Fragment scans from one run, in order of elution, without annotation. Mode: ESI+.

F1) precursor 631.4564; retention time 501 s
M/Z|Abundance
117.095|2
175.140|2
269.147|2
288.926|1
305.164|2
313.201|2
333.175|2
335.226|1
389.263|3
529.389|1
563.392|1
589.357|2
627.922|1
628.454|5
628.919|3
629.336|2
629.475|21
631.458|100

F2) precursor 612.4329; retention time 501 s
M/Z|Abundance
117.094|1
175.139|1
179.074|1
269.147|1
315.107|1
609.359|1
609.422|2
609.925|1
612.433|100

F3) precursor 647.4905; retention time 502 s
M/Z|Abundance
337.116|50
338.120|4
612.435|10
612.940|6
613.438|3
645.406|2
645.453|5
647.490|100

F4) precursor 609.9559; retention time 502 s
M/Z|Abundance
117.095|50
175.140|25
209.061|17
233.183|22
265.129|26
313.208|18
331.224|19
337.109|26
389.266|24
417.253|18
505.349|31
563.390|22
606.421|26
606.464|21
606.916|27
607.355|28
607.431|100
608.423|52

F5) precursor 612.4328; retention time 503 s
M/Z|Abundance
117.095|1
315.107|1
609.361|1
609.426|2
609.925|1
610.358|1
610.433|1
612.434|100

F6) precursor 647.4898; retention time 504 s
M/Z|Abundance
337.116|35
338.118|3
612.435|5
612.936|3
645.445|3
647.490|100

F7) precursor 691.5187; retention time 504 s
M/Z|Abundance
261.112|2
337.115|4
349.201|1
365.143|2
505.319|1
688.369|2
688.475|4
688.524|4
689.379|2
689.477|10
689.935|2
691.518|100

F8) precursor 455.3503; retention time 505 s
M/Z|Abundance
121.107|3
123.119|2
437.355|7
438.360|3
452.334|10
453.351|12
455.349|100

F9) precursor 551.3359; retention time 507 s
M/Z|Abundance
133.090|2
261.116|2
384.216|2
449.266|8
450.273|4
451.277|5
452.289|2
477.258|10
478.260|2
495.272|7
496.274|3
507.330|3
519.322|2
548.378|3
548.424|2
549.322|5
549.388|8
551.336|100

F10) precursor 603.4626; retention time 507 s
M/Z|Abundance
115.080|2
117.094|2
261.116|2
313.206|2
331.214|1
337.112|2
365.149|5
366.149|2
389.262|2
447.309|2
499.258|3
500.261|2
527.251|3
563.393|1
600.464|2
601.332|2
601.448|6
603.463|100

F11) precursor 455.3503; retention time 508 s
M/Z|Abundance
133.105|2
297.197|2
435.332|3
437.353|5
453.313|4
453.363|7
455.348|100

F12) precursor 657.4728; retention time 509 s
M/Z|Abundance
337.113|1
519.282|1
611.429|1
611.929|1
653.907|1
654.400|1
654.453|2
655.092|1
655.469|2
655.938|1
657.473|100

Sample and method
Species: Homo sapiens
Acquired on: impact
This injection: extract: methanol-water (1:1); clinical group: healthy; method: C18 reverse phase, positive ESI, Bruker Maxis Impact; material: feces
Title: SEED Grants - - Fecal
